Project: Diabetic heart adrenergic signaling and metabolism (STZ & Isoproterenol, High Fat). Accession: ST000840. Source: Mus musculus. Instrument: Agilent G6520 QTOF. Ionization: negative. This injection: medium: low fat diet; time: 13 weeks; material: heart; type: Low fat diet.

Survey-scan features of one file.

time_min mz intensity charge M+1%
3.03 520.248 1.4e3 - -
3.03 915.555 8.9e2 1 59
3.03 937.549 7.9e2 1 71
3.05 307.188 4.0e3 1 21
3.05 865.482 3.3e3 1 60
3.05 483.301 1.4e3 - -
3.05 233.072 1.3e3 - -
3.05 266.087 1.3e3 - -
3.05 578.540 7.9e2 - -
3.05 513.297 7.9e2 - -
3.07 381.232 3.4e3 1 26
3.07 474.252 3.1e3 - -
3.07 494.235 2.3e3 - -
3.07 411.237 1.5e3 - -
3.07 955.558 1.2e3 - -
3.07 496.232 1.1e3 - -
3.07 931.559 1.1e3 - -
3.07 953.539 1.1e3 - -
3.07 862.500 7.8e2 - -
3.08 406.150 2.6e3 - -
3.08 323.183 2.1e3 - -
3.08 959.586 1.8e3 1 55
3.08 981.569 1.6e3 - -
3.08 552.210 1.5e3 - -
3.08 957.570 1.3e3 - -
3.08 411.232 1.0e3 - -
3.08 377.228 9.5e2 - -
3.08 939.554 8.9e2 1 41
3.10 506.314 3.2e3 - -
3.10 367.218 3.0e3 1 23
3.10 512.226 1.6e3 - -
3.10 455.267 1.2e3 - -
3.10 598.210 9.4e2 - -
3.10 886.539 8.8e2 1 61
3.10 236.026 8.8e2 - -
3.10 475.262 8.4e2 - -
3.12 438.280 2.8e3 - -
3.12 933.575 1.7e3 1 62
3.12 709.357 1.5e3 1 66
3.12 600.220 1.2e3 - -
3.12 520.255 1.1e3 - -
3.12 120.035 1.1e3 - -
3.12 556.287 1.0e3 - -
3.12 446.359 8.6e2 - -
3.13 397.219 3.3e3 1 24
3.13 168.062 1.8e3 - -
3.13 263.110 1.7e3 - -
3.13 223.078 1.6e3 - -
3.13 289.133 1.5e3 - -
3.13 435.199 1.2e3 - -
3.13 237.092 7.8e2 - -
3.15 441.242 1.8e3 1 29
3.15 485.270 1.3e3 - -
3.15 596.211 1.1e3 - -
3.15 354.197 1.0e3 - -
3.15 562.294 9.2e2 - -
3.15 983.589 8.0e2 - -
3.15 636.196 7.9e2 - -
3.15 519.103 7.8e2 - -
3.17 936.560 8.5e2 - -
3.17 330.973 8.3e2 - -
3.18 213.120 2.3e3 - -
3.18 494.305 2.1e3 - -
3.18 407.154 1.2e3 - -
3.18 507.318 1.1e3 - -
3.20 867.497 3.7e3 1 61
3.20 349.199 2.9e3 1 28
3.20 600.226 1.2e3 - -
3.20 60.992 1.1e3 - -
3.22 843.500 3.3e3 - -
3.22 494.311 1.9e3 - -
3.22 1186.126 1.6e3 1 33
3.22 426.961 1.1e3 - -
3.22 479.166 8.6e2 - -
3.22 727.449 8.0e2 1 67
3.23 287.155 3.5e3 - -
3.23 445.360 2.3e3 - -
3.23 227.195 9.5e2 - -
3.23 862.517 9.3e2 1 55
3.25 269.049 2.2e3 - -
3.25 817.622 1.7e3 - -
3.25 164.061 9.3e2 - -
3.27 844.515 2.3e3 - -
3.27 289.055 1.1e3 - -
3.28 767.487 2.2e3 1 44
3.28 143.039 2.1e3 - -
3.28 385.131 1.1e3 - -
3.28 912.519 1.0e3 - -
3.28 806.494 1.0e3 - -
3.30 268.977 3.2e3 - -
3.30 729.458 1.4e3 1 56
3.30 822.550 8.4e2 - -
3.32 383.135 2.3e3 - -
3.32 176.041 1.4e3 - -
3.32 271.093 1.2e3 - -
3.33 251.128 2.2e3 - -
3.33 851.482 7.8e2 - -
3.35 869.522 2.0e3 - -
3.35 839.507 1.4e3 - -
3.35 870.537 1.2e3 - -
3.35 165.070 1.1e3 - -
3.35 407.157 8.6e2 - -
3.36 303.198 3.7e3 1 23
3.36 110.033 1.2e3 - -
3.36 554.320 1.0e3 - -
3.38 812.499 1.3e3 - -
3.38 418.292 1.0e3 - -
3.38 151.058 9.9e2 - -
3.38 474.354 8.3e2 - -
3.38 278.050 7.8e2 - -
3.40 369.118 3.1e3 1 22
3.40 215.158 8.7e2 - -
3.40 672.532 8.1e2 - -
3.40 179.051 8.1e2 - -
3.40 435.237 7.9e2 - -
3.41 258.068 1.1e3 - -
3.41 434.229 9.8e2 - -
3.41 444.124 7.9e2 - -
3.43 151.054 1.0e3 - -
3.43 937.988 1.0e3 - -
3.43 508.329 8.2e2 - -
3.43 762.503 8.1e2 - -
3.43 530.289 8.1e2 - -
3.45 743.471 2.1e3 - -
3.45 237.113 1.7e3 - -
3.45 465.126 1.4e3 - -
3.45 492.336 9.1e2 - -
3.48 845.528 2.0e3 - -
3.48 846.546 1.5e3 - -
3.48 914.539 9.8e2 - -
3.48 776.515 7.8e2 - -
3.48 544.303 7.8e2 - -
3.50 271.099 1.1e3 - -
3.50 1017.509 1.1e3 1 80
3.50 355.107 9.8e2 - -
3.51 243.063 3.2e3 1 13
3.51 323.160 1.7e3 - -
3.51 399.247 1.2e3 - -
3.51 836.527 1.2e3 - -
3.51 289.052 1.2e3 - -
3.51 813.500 1.1e3 - -
3.51 683.579 7.8e2 - -
3.53 242.073 3.8e3 - -
3.53 258.068 1.5e3 - -
3.53 802.502 1.2e3 1 52
3.53 279.038 1.1e3 - -
3.53 913.561 8.5e2 - -
3.55 120.037 1.2e3 - -
3.56 284.259 1.2e3 - -
3.56 407.150 1.1e3 - -
3.56 823.553 8.7e2 - -
3.58 218.029 1.6e3 - -
3.58 801.490 1.4e3 - -
3.58 341.264 9.8e2 - -
3.58 871.537 9.0e2 - -
3.58 165.073 8.7e2 - -
3.58 293.171 8.1e2 - -
3.60 794.550 1.6e3 - -
3.60 353.265 1.1e3 - -
3.60 315.131 1.0e3 - -
3.60 776.506 8.8e2 - -
3.60 260.065 8.4e2 - -
3.61 222.093 1.7e3 - -
3.61 872.566 1.6e3 1 54
3.61 309.153 1.2e3 - -
3.61 92.926 7.8e2 - -
3.63 368.104 2.1e3 - -
3.63 114.028 1.7e3 - -
3.63 309.148 1.3e3 - -
3.63 775.509 8.9e2 - -
3.65 283.126 1.5e3 - -
3.65 151.058 9.5e2 - -
3.66 862.542 3.7e3 1 52
3.66 383.290 2.9e3 - -
3.66 839.514 2.6e3 - -
3.66 802.508 8.3e2 - -
3.66 212.083 7.9e2 - -
3.66 871.552 7.8e2 - -
3.68 385.303 2.3e3 - -
3.68 285.095 2.1e3 - -
3.68 600.223 1.1e3 1 62
3.68 208.068 8.7e2 - -
3.68 384.288 8.4e2 - -
3.68 789.510 7.9e2 - -
3.70 283.025 1.4e3 - -
3.70 479.168 1.1e3 1 44
3.70 818.510 9.1e2 - -
3.70 764.506 7.8e2 - -
3.71 325.300 1.2e3 - -
3.71 313.236 8.9e2 - -
3.73 842.509 9.2e2 - -
3.75 892.546 2.0e3 1 32
3.75 135.115 1.4e3 - -
3.75 847.550 8.9e2 - -
3.75 219.134 8.6e2 - -
3.76 361.303 3.8e3 - -
3.76 349.209 1.3e3 - -
3.76 193.118 1.0e3 - -
3.76 776.496 8.6e2 - -
3.76 163.066 8.2e2 - -
3.76 735.403 8.1e2 - -
3.78 310.145 3.3e3 - -
3.78 95.012 1.5e3 - -
3.78 175.146 1.2e3 - -
3.78 733.390 9.7e2 1 64
3.80 860.529 3.1e3 1 47
3.80 385.190 2.7e3 - -
3.80 409.229 2.1e3 - -
3.80 736.507 1.8e3 1 64
3.80 846.559 1.2e3 - -
3.80 249.180 1.1e3 - -
3.80 850.500 9.0e2 - -
3.81 511.316 3.3e3 1 29
3.81 191.177 2.5e3 - -
3.81 900.558 2.2e3 - -
3.81 922.474 2.2e3 - -
3.81 326.212 2.1e3 - -
3.81 411.233 1.4e3 - -
3.81 389.217 1.4e3 - -
3.81 177.162 1.3e3 - -
3.81 413.251 9.3e2 - -
3.83 366.214 2.8e3 - -
3.83 874.547 2.1e3 1 62
3.83 229.191 1.9e3 - -
3.83 828.532 1.6e3 1 64
3.83 383.311 1.0e3 - -
3.83 359.111 1.0e3 - -
3.85 1156.774 4.1e3 1 74
3.85 283.107 1.1e3 - -
3.86 385.197 2.7e3 - -
3.86 257.226 1.3e3 - -
3.86 361.001 9.0e2 - -
3.88 387.203 2.5e3 - -
3.88 317.240 2.3e3 - -
3.88 868.527 2.1e3 - -
3.88 369.293 1.1e3 - -
3.88 925.476 9.4e2 - -
3.88 709.383 8.1e2 - -
3.90 923.478 1.1e3 - -
3.90 829.528 9.8e2 - -
3.91 485.303 3.1e3 - -
3.91 635.484 8.7e2 - -
3.91 789.513 7.8e2 - -
3.93 195.068 1.3e3 - -
3.93 629.446 8.5e2 - -
3.95 85.028 2.3e3 - -
3.95 231.207 2.0e3 - -
3.95 924.474 2.0e3 - -
3.95 631.460 1.3e3 - -
3.95 1112.963 1.3e3 - -
3.95 397.324 9.6e2 - -
3.96 945.616 3.1e3 - -
3.96 363.314 2.5e3 1 30
3.96 539.268 1.8e3 - -
3.96 487.318 1.5e3 - -
3.96 289.054 1.2e3 - -
3.96 486.307 1.2e3 - -
3.98 609.472 1.3e3 - -
3.98 243.058 1.3e3 - -
3.98 199.002 9.3e2 - -
3.99 607.459 2.1e3 1 40
3.99 255.130 1.6e3 - -
3.99 286.265 1.6e3 - -
3.99 850.503 1.4e3 - -
3.99 176.038 1.2e3 - -
3.99 613.509 8.7e2 - -
3.99 611.490 8.5e2 - -
4.01 341.208 4.1e3 - -
4.01 1138.818 2.1e3 1 65
4.01 946.618 1.9e3 1 46
4.01 489.333 1.6e3 - -
4.01 687.398 1.4e3 - -
4.01 248.969 1.3e3 - -
4.01 271.104 1.0e3 - -
4.01 800.517 9.9e2 - -
4.03 901.561 1.3e3 - -
4.03 614.514 1.2e3 - -
4.04 263.232 2.2e3 - -
4.04 586.479 2.0e3 - -
4.04 493.312 1.7e3 - -
4.04 605.443 1.3e3 - -
4.04 435.291 9.7e2 - -
4.06 321.235 3.2e3 - -
4.06 291.229 3.1e3 - -
4.06 804.514 2.7e3 - -
4.06 319.002 1.6e3 - -
4.06 362.226 1.0e3 - -
4.06 601.444 9.5e2 - -
4.06 847.562 7.8e2 - -
4.08 717.461 2.1e3 1 50
4.08 1039.855 1.4e3 - -
4.08 830.524 1.1e3 - -
4.08 422.220 8.9e2 - -
4.08 765.511 8.5e2 - -
4.09 815.524 3.0e3 - -
4.09 420.302 2.6e3 - -
4.09 143.033 2.4e3 - -
4.09 161.043 2.2e3 - -
4.09 369.111 1.7e3 - -
4.09 803.509 1.5e3 - -
4.09 443.123 1.4e3 - -
4.09 750.524 1.4e3 - -
4.09 817.412 1.1e3 - -
4.09 724.512 1.1e3 - -
4.09 658.563 1.0e3 - -
4.09 1118.848 1.0e3 - -
4.11 788.510 1.4e3 - -
4.11 805.517 1.3e3 - -
4.11 818.535 1.1e3 - -
4.11 318.213 1.0e3 - -
4.11 464.313 1.0e3 - -
4.11 684.581 9.1e2 - -
4.13 777.498 3.8e3 1 69
4.13 819.511 1.9e3 - -
4.13 345.242 1.5e3 - -
4.13 587.491 1.4e3 - -
4.13 364.239 1.2e3 - -
4.14 337.194 3.1e3 - -
4.14 819.519 1.8e3 - -
4.14 764.517 1.6e3 - -
4.14 806.528 1.1e3 - -
4.14 799.517 9.3e2 - -
4.16 823.539 2.5e3 1 81
4.16 271.233 2.4e3 - -
4.16 463.316 2.4e3 - -
4.16 376.218 2.2e3 - -
4.16 297.137 2.1e3 - -
4.16 174.028 1.7e3 - -
4.16 749.518 1.5e3 - -
4.16 101.023 1.5e3 - -
4.16 491.295 1.4e3 - -
4.16 71.013 1.3e3 - -
4.16 599.432 1.3e3 - -
4.16 657.567 1.1e3 - -
4.16 1116.837 1.1e3 - -
4.16 1107.762 1.0e3 - -
4.16 355.170 9.3e2 - -
4.18 315.204 3.8e3 1 24
4.18 822.546 2.9e3 - -
4.18 848.498 2.4e3 1 55
4.18 286.266 2.2e3 - -
4.18 261.217 2.2e3 - -
4.18 218.031 1.8e3 - -
4.18 1066.828 1.6e3 1 77
4.18 1037.818 1.2e3 - -
4.18 597.418 1.1e3 - -
4.18 684.586 9.9e2 - -
4.19 351.319 3.4e3 1 38
4.19 559.460 1.8e3 - -
4.19 1036.773 1.4e3 - -
4.19 682.579 1.4e3 - -
4.19 817.512 1.3e3 - -
4.19 685.385 1.3e3 - -
4.19 519.101 1.1e3 - -
4.21 418.288 2.9e3 - -
4.21 776.533 2.4e3 - -
4.21 1034.761 1.9e3 1 69
4.21 779.510 1.5e3 - -
4.21 592.355 1.3e3 - -
4.21 1010.760 1.1e3 - -
4.21 1089.818 1.0e3 - -
4.21 757.487 8.4e2 - -
4.23 557.445 3.8e3 1 31
4.23 1106.761 1.6e3 - -
4.23 762.511 1.4e3 - -
4.23 333.210 1.3e3 - -
4.23 333.270 1.3e3 - -
4.23 789.518 9.9e2 - -
4.24 784.478 2.1e3 1 55
4.24 750.528 1.4e3 - -
4.24 555.427 1.2e3 - -
4.24 826.513 1.1e3 - -
4.24 434.275 9.3e2 - -
4.24 686.389 8.1e2 - -
4.26 1060.775 3.4e3 1 72
4.26 1082.760 2.7e3 1 78
4.26 1198.198 2.0e3 1 55
4.26 1058.759 2.0e3 1 72
4.26 369.115 1.4e3 - -
4.26 353.205 1.1e3 - -
4.26 359.215 9.3e2 - -
4.28 349.204 2.1e3 - -
4.28 433.274 2.0e3 - -
4.28 533.445 1.5e3 - -
4.28 731.476 1.2e3 - -
4.29 297.138 2.2e3 - -
4.29 850.523 1.8e3 - -
4.29 921.616 1.7e3 1 58
4.29 394.288 1.6e3 - -
4.29 753.495 1.3e3 1 76
4.29 273.178 1.3e3 - -
4.29 922.611 1.0e3 - -
4.29 531.430 9.4e2 - -
4.29 852.518 9.2e2 - -
4.31 347.253 1.5e3 - -
4.31 480.292 8.2e2 - -
4.31 537.311 8.0e2 - -
4.33 345.236 3.0e3 1 26
4.33 467.309 2.8e3 1 39
4.33 172.985 2.7e3 - -
